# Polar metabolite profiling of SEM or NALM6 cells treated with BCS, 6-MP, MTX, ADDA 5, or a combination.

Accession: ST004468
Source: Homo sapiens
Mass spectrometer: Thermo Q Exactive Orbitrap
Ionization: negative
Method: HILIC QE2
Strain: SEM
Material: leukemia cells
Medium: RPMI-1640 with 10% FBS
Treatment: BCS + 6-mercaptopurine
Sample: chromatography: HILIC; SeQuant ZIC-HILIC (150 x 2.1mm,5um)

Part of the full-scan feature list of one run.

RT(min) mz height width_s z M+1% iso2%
5.70 794.939 9.7e6 30 - - -
5.70 278.984 7.4e6 3 - - -
5.70 256.974 6.4e6 13 - - -
5.70 394.755 5.9e6 10 - - -
5.70 306.967 4.4e6 17 - - -
5.70 123.996 2.9e6 16 - - -
5.72 351.979 1.0e7 12 - - -
5.75 364.992 8.2e6 3 - - -
5.75 277.944 7.1e6 2 - - -
5.75 641.946 6.2e6 3 - - -
5.75 321.985 6.0e6 6 - - -
5.75 625.951 4.6e6 4 - - -
5.77 259.971 3.3e6 6 - - -
5.78 153.998 4.5e8 87 - - -
5.78 124.000 1.3e7 48 - - -
5.78 306.971 4.2e6 5 - - -
5.80 245.972 7.5e6 14 - - -
5.80 258.092 6.0e6 6 - - -
5.82 395.176 3.7e6 5 - - -
5.83 258.978 1.5e7 4 - - -
5.83 121.001 2.9e6 7 - - -
5.84 228.013 1.9e7 12 1 14 -
5.90 350.975 2.3e7 3 1 15 -
5.90 181.993 1.5e7 17 - - -
5.90 275.013 1.4e7 6 1 15 5
5.90 362.993 6.7e6 3 1 17 87
5.90 130.089 6.3e6 13 - - -
5.90 269.039 6.1e6 7 - - -
5.90 594.979 3.9e6 7 - - -
5.90 586.993 3.8e6 7 - - -
5.90 245.015 3.0e6 6 - - -
5.92 138.003 2.2e7 13 - - -
5.95 394.944 8.0e6 4 - - -
5.99 259.984 6.2e7 6 - - -
5.99 273.976 1.1e7 3 - - -
5.99 232.974 5.6e6 3 - - -
5.99 364.991 5.6e6 4 - - -
5.99 233.982 4.2e6 3 - - -
5.99 245.972 4.0e6 3 - - -
5.99 242.982 3.4e6 3 - - -
5.99 245.982 3.4e6 3 - - -
5.99 274.000 3.2e6 3 - - -
6.02 350.976 1.4e7 3 1 16 8
6.02 362.993 7.0e6 3 - - -
6.02 191.021 3.5e6 13 - - -
6.02 106.997 2.9e6 4 - - -
6.04 394.966 6.8e8 4 1 17 10
6.04 306.985 1.6e8 6 1 13 9
6.04 275.013 1.1e7 4 - - -
6.04 260.993 9.7e6 4 - - -
6.04 391.034 3.7e6 4 - - -
6.04 586.993 3.4e6 2 1 22 -
6.07 350.976 8.0e6 4 - - -
6.11 394.966 3.9e8 6 1 18 11
6.14 259.977 2.0e7 10 - - -
6.14 364.991 4.0e6 5 - - -
6.17 260.991 2.6e7 4 1 11 8
6.19 394.965 6.5e8 4 1 18 8
6.19 306.985 2.0e8 4 1 13 9
6.19 153.998 1.2e8 7 1 7 4
6.19 275.013 2.8e7 6 1 11 4
6.19 138.003 2.1e7 9 1 7 -
6.19 276.987 1.7e7 5 1 9 9
6.19 391.033 1.1e7 4 1 12 -
6.19 245.015 5.1e6 6 1 7 -
6.19 217.021 3.3e6 7 - - -
6.19 277.944 2.9e6 11 - - -
6.21 790.941 3.5e7 6 1 34 22
6.21 259.984 3.0e7 10 - - -
6.21 138.987 2.5e7 15 - - -
6.21 143.000 8.5e6 16 1 6 -
6.21 758.969 5.7e6 6 1 39 -
6.21 110.992 5.5e6 7 - - -
6.21 245.972 4.9e6 8 - - -
6.29 129.021 2.9e7 6 - - -
6.29 191.021 1.1e7 7 - - -
6.29 99.009 8.8e6 6 - - -
6.29 111.010 8.5e6 6 - - -
6.29 147.031 6.8e6 6 - - -
6.29 112.990 6.5e6 6 - - -
6.31 173.010 9.8e6 7 1 7 -
6.31 233.031 6.2e6 3 1 8 -
6.31 350.975 4.4e6 6 1 16 9
6.33 257.981 1.2e8 3 - - -
6.33 259.977 1.2e7 4 - - -
6.33 245.972 4.3e6 4 1 9 -
6.34 394.965 3.3e8 6 1 17 8
6.34 306.985 7.4e7 6 1 13 9
6.34 259.984 1.7e7 3 - - -
6.34 276.987 6.2e6 6 1 9 -
6.34 260.993 4.8e6 6 1 13 7
6.34 110.992 3.4e6 9 - - -
6.34 335.017 3.1e6 8 1 15 11
6.36 362.993 1.2e7 11 1 16 53
6.36 153.998 5.5e7 15 1 6 5
6.36 138.003 1.1e7 13 - - -
6.43 394.966 2.4e8 3 - - -
6.43 275.013 3.2e7 3 1 12 4
6.43 391.033 6.9e6 9 - - -
6.43 245.015 6.6e6 3 1 9 -
6.48 275.013 2.7e7 3 1 13 4
6.48 790.941 1.4e7 6 1 34 23
6.48 758.970 8.2e6 6 1 33 -
6.48 391.033 5.9e6 3 1 12 -
6.48 276.988 5.2e6 4 1 10 10
6.48 245.015 4.9e6 3 - - -
6.51 259.984 1.8e7 6 1 6 -
6.51 138.987 1.5e7 6 1 6 3
6.51 229.987 9.2e6 6 1 13 11
6.53 303.975 2.9e6 4 1 15 13
6.55 257.982 1.4e8 6 1 14 8
6.55 273.977 3.4e6 4 1 13 8
6.55 275.980 3.0e6 4 - - -
6.56 129.021 1.5e7 4 - - -
6.56 191.021 9.8e6 6 - - -
6.56 147.031 4.4e6 4 - - -
6.56 111.010 3.9e6 4 - - -
6.56 173.010 3.7e6 7 - - -
6.56 233.031 3.3e6 4 - - -
6.58 275.013 2.6e7 5 1 11 1
6.58 362.993 1.5e7 4 1 16 51
6.58 391.033 4.0e6 4 1 12 5
6.58 269.039 3.9e6 6 - - -
6.60 138.003 7.0e6 6 1 5 -
6.60 758.970 6.0e6 7 1 32 17
6.60 245.015 5.1e6 4 - - -
6.65 129.021 8.5e6 6 - - -
6.65 191.021 5.5e6 6 - - -
6.65 147.031 2.9e6 6 - - -
6.70 257.982 1.0e8 3 1 14 13
6.70 306.986 5.6e7 3 1 13 9
6.70 790.941 1.4e7 4 1 35 22
6.70 138.987 1.1e7 6 - - -
6.70 229.987 8.5e6 3 1 11 11
6.70 276.987 4.5e6 3 - - -
6.70 245.972 4.2e6 3 1 7 5
6.75 257.981 1.1e8 3 1 15 -
6.75 260.991 8.6e7 3 1 14 9
6.75 306.984 7.6e7 3 1 14 8
6.75 138.021 2.0e7 6 1 6 -
6.75 152.990 1.5e7 6 1 1 4
6.75 229.986 1.4e7 3 1 9 8
6.75 169.993 1.1e7 6 1 5 4
6.75 165.998 6.1e6 6 - - -
6.75 245.971 6.1e6 3 1 5 4
6.75 276.987 3.7e6 3 - - -
6.75 182.010 3.6e6 6 - - -
6.75 245.015 3.0e6 3 - - -
6.80 394.965 2.7e8 3 1 18 8
6.80 306.985 8.1e7 4 1 13 8
6.80 790.941 1.4e7 4 1 36 23
6.80 259.984 1.2e7 4 - - -
6.80 276.987 6.7e6 3 1 11 8
6.80 229.987 6.2e6 4 - - -
6.80 259.977 5.9e6 4 - - -
6.80 260.993 5.1e6 4 1 11 9
6.80 228.013 3.7e6 6 - - -
6.83 275.013 3.4e7 3 1 12 4
6.83 758.969 6.5e6 9 - - -
6.83 245.015 5.0e6 3 - - -
6.83 269.039 4.2e6 3 1 13 4
6.88 245.015 5.2e6 4 1 9 -
6.90 394.965 2.7e8 4 1 18 8
6.90 257.981 8.8e7 3 1 13 15
6.90 306.985 8.4e7 3 1 13 8
6.90 153.998 5.6e7 6 1 6 4
6.90 138.987 1.2e7 6 1 5 -
6.90 364.991 8.6e6 4 1 14 8
6.90 229.987 8.0e6 3 1 12 10
6.90 276.987 7.1e6 3 1 11 8
6.90 260.993 5.2e6 4 1 13 8
6.90 110.992 3.1e6 6 - - -
6.93 129.021 5.4e6 9 - - -
6.95 362.993 1.4e7 14 1 14 -
6.95 191.021 5.4e6 9 - - -
7.07 394.966 2.3e8 3 1 17 11
7.07 257.982 1.2e8 2 1 16 23
7.07 306.986 5.7e7 2 1 14 9
7.07 364.991 1.1e7 3 1 15 8
7.07 229.987 7.0e6 2 1 12 13
7.07 303.975 3.0e6 2 - - -
7.07 276.987 3.0e6 2 - - -
7.07 260.991 2.9e6 3 1 13 -
7.10 275.013 1.3e7 4 1 13 5
7.10 362.993 6.9e6 5 1 15 -
7.15 257.982 2.7e7 4 1 14 9
7.20 364.991 8.6e7 3 1 16 8
7.20 75.009 9.2e6 4 - - -
7.20 275.013 6.1e6 3 - - -
7.20 129.021 5.3e6 4 - - -
7.20 321.001 3.5e6 4 - - -
7.20 363.038 3.0e6 6 1 10 12
7.22 173.010 1.0e7 6 1 7 -
7.22 101.025 5.4e6 6 - - -
7.27 257.982 3.0e7 3 1 14 9
7.27 138.987 5.2e6 4 - - -
7.30 274.000 5.6e6 7 1 12 -
7.30 335.062 3.0e6 8 1 13 2
7.35 75.009 8.3e6 6 - - -
7.37 191.021 5.9e7 6 1 7 1
